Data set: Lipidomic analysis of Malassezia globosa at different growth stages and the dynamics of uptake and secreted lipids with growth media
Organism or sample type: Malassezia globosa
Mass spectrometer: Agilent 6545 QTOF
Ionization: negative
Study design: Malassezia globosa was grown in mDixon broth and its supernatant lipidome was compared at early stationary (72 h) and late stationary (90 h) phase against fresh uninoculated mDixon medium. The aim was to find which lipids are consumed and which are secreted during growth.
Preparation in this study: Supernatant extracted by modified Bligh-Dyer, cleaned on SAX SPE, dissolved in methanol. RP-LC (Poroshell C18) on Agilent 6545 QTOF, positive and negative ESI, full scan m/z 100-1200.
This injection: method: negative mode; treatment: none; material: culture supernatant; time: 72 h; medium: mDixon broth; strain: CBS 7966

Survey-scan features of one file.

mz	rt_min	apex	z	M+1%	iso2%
130.996	7.46	4.8e3	-	-	-
175.003	7.46	3.0e3	-	-	-
130.017	7.47	4.8e3	-	-	-
205.014	7.49	4.7e3	1	22	-
132.868	7.49	3.1e3	-	-	-
157.015	7.50	3.0e3	-	-	-
313.079	7.54	4.4e3	1	22	-
325.185	7.54	4.1e3	1	29	-
441.267	7.54	3.4e3	-	-	-
339.202	7.54	3.4e3	1	22	-
293.178	7.54	2.7e3	-	-	-
281.250	7.55	1.4e5	1	20	3
968.005	7.55	3.8e3	-	-	-
311.170	7.55	3.4e3	1	21	-
239.060	7.55	3.3e3	-	-	-
563.507	7.55	3.2e3	1	36	-
417.323	7.55	2.8e3	-	-	-
451.327	7.55	2.5e3	1	32	-
223.028	7.55	2.6e3	-	-	-
134.865	7.68	3.6e3	-	-	-
726.533	7.72	6.3e3	1	47	18
745.612	7.85	6.4e3	-	-	-
174.007	7.94	2.6e3	-	-	-
746.616	8.00	3.2e3	-	-	-
204.018	8.01	4.4e3	-	-	-
175.003	8.07	3.6e3	-	-	-
702.534	8.29	3.1e4	1	45	11
708.523	8.36	3.1e3	1	48	19
982.990	8.41	2.9e3	-	-	-
728.549	8.46	2.2e4	1	48	14
130.000	8.48	3.7e3	-	-	-
202.019	8.56	4.5e3	-	-	-
1033.988	8.62	8.2e4	-	-	-
165.041	8.68	3.4e3	-	-	-
443.282	8.68	2.8e3	1	44	-
283.265	8.69	2.6e4	1	24	4
661.442	8.69	3.3e3	1	46	-
982.990	8.76	2.6e3	1	21	-
710.538	8.82	3.6e3	1	39	-
203.016	8.83	5.5e3	-	-	-
684.523	8.84	3.6e3	1	49	23
165.041	8.85	3.0e3	-	-	-
479.358	8.87	3.3e3	-	-	-
710.539	9.11	9.8e3	1	55	15
132.868	9.14	3.7e3	-	-	-
174.007	9.39	3.1e3	-	-	-
730.565	9.47	5.0e3	1	59	21
686.539	9.60	2.1e4	1	46	13
712.554	9.74	1.2e4	1	54	15
754.526	9.91	2.8e3	1	58	-
514.325	9.91	3.3e3	-	-	-
686.539	9.92	7.7e4	1	44	11
1374.082	9.92	2.8e3	1	86	39
1033.988	10.06	8.2e4	-	-	-
712.555	10.07	4.0e4	1	50	13
645.512	10.14	7.7e3	1	43	14
671.528	10.35	7.6e3	1	56	-
714.570	11.33	5.2e3	-	-	-
715.573	11.35	3.5e3	-	-	-
982.990	11.42	3.3e3	-	-	-
545.349	11.70	2.5e3	1	42	-
653.517	11.71	6.1e3	1	48	16
730.621	11.85	4.0e3	1	26	-
729.618	11.86	8.4e3	-	-	-
931.210	11.88	2.9e3	-	-	-
670.544	11.95	6.4e3	1	48	-
696.559	11.96	3.5e3	1	49	-
1033.988	12.06	9.8e4	-	-	-
675.523	12.61	3.7e3	-	-	-
203.016	12.69	5.1e3	-	-	-
631.524	12.75	3.7e3	1	18	-
701.538	12.75	3.3e3	1	52	15
629.517	12.76	3.3e4	1	40	-
1033.988	12.77	8.2e4	-	-	-
187.003	12.83	2.6e3	-	-	-
129.021	12.88	2.6e3	-	-	-
655.533	12.92	3.3e4	1	46	14
1175.780	13.05	9.8e3	-	-	-
1176.783	13.07	7.7e3	1	50	-
1005.228	13.24	2.7e3	1	89	-
1027.869	13.88	8.0e3	1	65	25
607.461	14.17	3.0e3	-	-	-
657.548	14.39	6.3e3	1	40	-
233.009	14.69	3.0e3	-	-	-
1033.988	14.98	8.4e4	-	-	-
132.013	15.07	2.7e3	-	-	-
157.015	15.12	4.0e3	-	-	-
175.003	15.14	4.4e3	-	-	-
103.002	15.14	2.7e3	-	-	-
187.004	15.15	3.0e3	-	-	-
311.170	15.15	2.5e3	1	25	-
131.014	15.16	8.9e3	-	-	-
325.185	15.17	3.0e3	-	-	-
202.019	15.19	4.9e3	-	-	-
158.012	15.19	1.1e4	-	-	-
159.009	15.24	1.5e4	-	-	-
204.018	15.26	4.5e3	-	-	-
130.017	15.45	6.9e3	-	-	-
133.010	15.45	2.7e3	-	-	-
982.990	15.61	2.7e3	-	-	-
130.996	16.26	1.0e4	-	-	-
130.000	16.26	5.5e3	-	-	-
529.465	16.50	5.2e3	1	47	14
339.201	16.52	3.3e3	-	-	-
488.313	16.53	1.2e4	1	32	-
727.502	16.67	2.9e3	1	55	-
157.015	16.82	3.5e3	-	-	-
205.014	16.82	6.3e3	-	-	-
713.623	17.18	3.2e3	1	52	-
531.318	17.20	3.2e3	-	-	-
514.326	17.22	6.0e3	-	-	-
515.323	17.26	7.6e3	-	-	-
530.321	17.34	2.5e3	-	-	-
516.325	17.56	3.1e3	-	-	-
174.007	17.60	3.3e3	-	-	-
461.311	17.64	3.4e3	-	-	-
233.009	17.71	2.5e3	-	-	-
204.018	18.09	3.1e3	-	-	-
755.533	18.13	5.3e3	-	-	-
685.547	18.16	4.1e3	-	-	-
754.536	18.16	2.6e3	-	-	-
1033.988	18.23	8.7e4	-	-	-
143.901	18.32	3.1e3	-	-	-
485.317	18.43	3.4e3	-	-	-
239.060	18.47	3.4e3	-	-	-
165.041	18.47	2.7e3	-	-	-
104.997	18.59	2.8e3	-	-	-
133.010	18.63	2.7e3	-	-	-
1011.874	18.92	4.1e3	1	58	31
133.009	18.96	2.5e3	-	-	-
165.041	19.23	2.7e3	-	-	-
239.060	19.27	4.0e3	-	-	-
713.578	19.50	4.0e3	1	43	22
783.564	19.52	3.8e3	1	56	-
143.901	19.63	2.6e3	-	-	-
187.004	19.74	2.7e3	-	-	-
239.060	19.95	3.1e3	-	-	-
165.041	19.95	2.5e3	-	-	-
461.311	20.04	3.0e3	-	-	-
968.005	20.04	2.9e3	1	17	-
325.185	20.24	5.2e3	-	-	-
339.201	20.47	3.4e3	-	-	-
103.002	20.51	3.2e3	-	-	-
239.060	20.58	3.3e3	-	-	-
473.313	20.58	3.1e3	1	44	-
165.041	20.58	3.2e3	1	18	-
219.049	20.59	2.5e3	-	-	-
204.997	20.60	3.0e3	-	-	-
233.009	20.63	2.6e3	-	-	-
485.317	21.05	3.6e3	-	-	-
461.311	21.14	3.3e3	-	-	-
223.029	21.15	2.6e3	-	-	-
239.060	21.16	3.4e3	-	-	-
165.041	21.17	3.3e3	-	-	-
565.380	21.36	3.1e3	1	45	-
457.300	21.37	7.5e3	-	-	-
429.269	21.37	4.9e3	1	28	-
473.313	21.37	4.4e3	1	38	17
130.000	21.37	3.4e3	-	-	-
219.049	21.37	3.2e3	-	-	-
233.009	21.37	2.5e3	1	15	-
291.052	21.37	2.5e3	-	-	-
657.394	21.37	8.2e3	1	48	10
417.324	21.37	4.9e3	-	-	-
459.316	21.37	4.3e3	-	-	-
445.318	21.37	3.3e3	-	-	-
761.600	21.37	3.1e3	1	74	34
239.060	21.37	2.7e3	-	-	-
204.001	21.37	2.5e3	-	-	-
204.997	21.38	4.4e3	-	-	-
165.041	21.38	2.5e3	-	-	-
165.041	21.68	3.1e3	-	-	-
239.060	21.70	3.0e3	1	26	-
514.326	21.74	2.9e3	-	-	-
1528.356	21.83	2.9e3	1	112	101
515.323	21.83	4.1e3	-	-	-
485.317	21.87	3.2e3	-	-	-
1033.988	21.94	8.9e4	-	-	-
456.303	22.05	4.7e3	-	-	-
187.003	22.05	3.4e3	-	-	-
291.051	22.06	2.8e3	-	-	-
447.315	22.06	2.5e3	-	-	-
457.300	22.07	1.8e4	1	26	-
761.600	22.07	5.8e3	-	-	-
219.049	22.07	4.9e3	-	-	-
223.029	22.07	4.7e3	-	-	-
565.380	22.07	4.7e3	1	44	27
165.041	22.07	2.9e3	-	-	-
527.449	22.07	2.5e3	-	-	-
657.395	22.07	2.2e4	1	46	13
429.269	22.07	1.1e4	1	23	-
459.315	22.07	5.8e3	-	-	-
204.001	22.07	3.5e3	-	-	-
218.053	22.07	2.9e3	-	-	-
417.323	22.08	5.1e3	-	-	-
762.602	22.08	4.7e3	-	-	-
501.362	22.08	3.1e3	1	44	-
204.997	22.09	6.1e3	-	-	-
415.318	22.09	2.6e3	-	-	-
473.313	22.09	5.3e3	-	-	-
